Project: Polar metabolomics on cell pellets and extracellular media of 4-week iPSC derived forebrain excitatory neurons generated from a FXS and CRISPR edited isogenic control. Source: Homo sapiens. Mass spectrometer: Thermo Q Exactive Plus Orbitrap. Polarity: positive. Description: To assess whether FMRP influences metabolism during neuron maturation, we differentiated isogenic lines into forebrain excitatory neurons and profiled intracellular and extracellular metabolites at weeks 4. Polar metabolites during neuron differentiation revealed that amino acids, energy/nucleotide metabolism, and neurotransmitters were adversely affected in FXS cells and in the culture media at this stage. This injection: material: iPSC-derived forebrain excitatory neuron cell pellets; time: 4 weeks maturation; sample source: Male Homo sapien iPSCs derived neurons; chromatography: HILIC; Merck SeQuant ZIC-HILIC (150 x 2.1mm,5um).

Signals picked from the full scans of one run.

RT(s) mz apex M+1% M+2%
96 120.056 7.7e4 - -
96 252.025 3.9e4 - -
96 214.180 3.3e4 - -
98 137.071 9.0e5 - -
98 274.910 7.6e5 - -
98 70.066 5.8e5 - -
98 78.956 5.4e5 - -
98 123.041 4.3e5 - -
98 106.087 4.0e5 - -
98 155.154 3.9e5 - -
98 130.050 3.7e5 - -
98 120.102 3.7e5 - -
98 184.920 3.5e5 - -
98 250.892 3.3e5 - -
98 108.056 3.2e5 - -
98 120.066 3.1e5 - -
98 90.056 2.8e5 - -
98 105.045 2.7e5 - -
98 146.981 2.6e5 - -
98 164.067 2.6e5 - -
98 164.930 2.5e5 - -
98 89.108 2.4e5 - -
98 204.124 2.3e5 - -
98 146.926 2.2e5 - -
98 393.298 2.0e5 - -
98 160.902 2.0e5 - -
98 101.108 2.0e5 - -
98 142.948 2.0e5 - -
98 96.056 1.7e5 - -
98 141.066 1.7e5 - -
98 143.118 1.6e5 - -
98 156.991 1.6e5 - -
98 139.098 1.5e5 - -
98 261.110 1.4e5 - -
98 220.119 1.3e5 - -
98 76.076 1.2e5 - -
98 131.082 1.1e5 - -
98 168.077 1.0e5 - -
98 94.046 1.0e5 - -
98 223.154 8.6e4 - -
98 146.165 8.0e4 - -
98 180.139 7.9e4 - -
98 173.129 7.6e4 - -
98 187.144 7.2e4 - -
98 208.134 6.8e4 - -
98 196.108 6.7e4 - -
98 186.944 6.7e4 - -
98 142.061 6.0e4 - -
98 200.128 5.9e4 - -
98 125.038 5.9e4 - -
98 186.149 5.7e4 - -
98 256.059 5.6e4 - -
98 141.139 5.2e4 - -
98 84.064 5.0e4 - -
98 73.085 4.9e4 - -
98 133.106 4.8e4 - -
98 201.160 4.7e4 - -
98 394.353 4.6e4 - -
98 150.128 4.4e4 - -
98 172.147 4.2e4 - -
98 111.045 4.1e4 - -
98 272.186 3.9e4 - -
98 95.025 3.7e4 - -
98 103.132 3.6e4 - -
98 213.094 3.5e4 - -
99 112.087 1.0e6 - -
99 110.072 8.8e5 - -
99 90.092 8.4e5 - -
99 124.087 8.1e5 - -
99 140.082 5.9e5 7 -
99 99.056 5.5e5 - -
99 101.071 5.3e5 - -
99 136.087 5.2e5 - -
99 127.087 4.2e5 - -
99 113.071 4.0e5 - -
99 85.077 3.6e5 - -
99 137.082 3.5e5 - -
99 152.082 3.0e5 - -
99 163.098 2.8e5 - -
99 128.082 2.8e5 - -
99 149.082 2.8e5 - -
99 154.098 2.8e5 - -
99 138.066 2.6e5 - -
99 151.098 2.6e5 - -
99 100.051 2.3e5 - -
99 115.087 2.3e5 - -
99 211.181 2.1e5 - -
99 148.087 2.1e5 - -
99 166.098 2.0e5 - -
99 139.087 1.8e5 - -
99 150.103 1.8e5 - -
99 138.103 1.7e5 - -
99 99.092 1.7e5 - -
99 87.056 1.6e5 - -
99 179.093 1.6e5 - -
99 84.056 1.5e5 - -
99 158.118 1.5e5 - -
99 105.045 1.5e5 - -
99 167.093 1.4e5 - -
99 198.149 1.4e5 - -
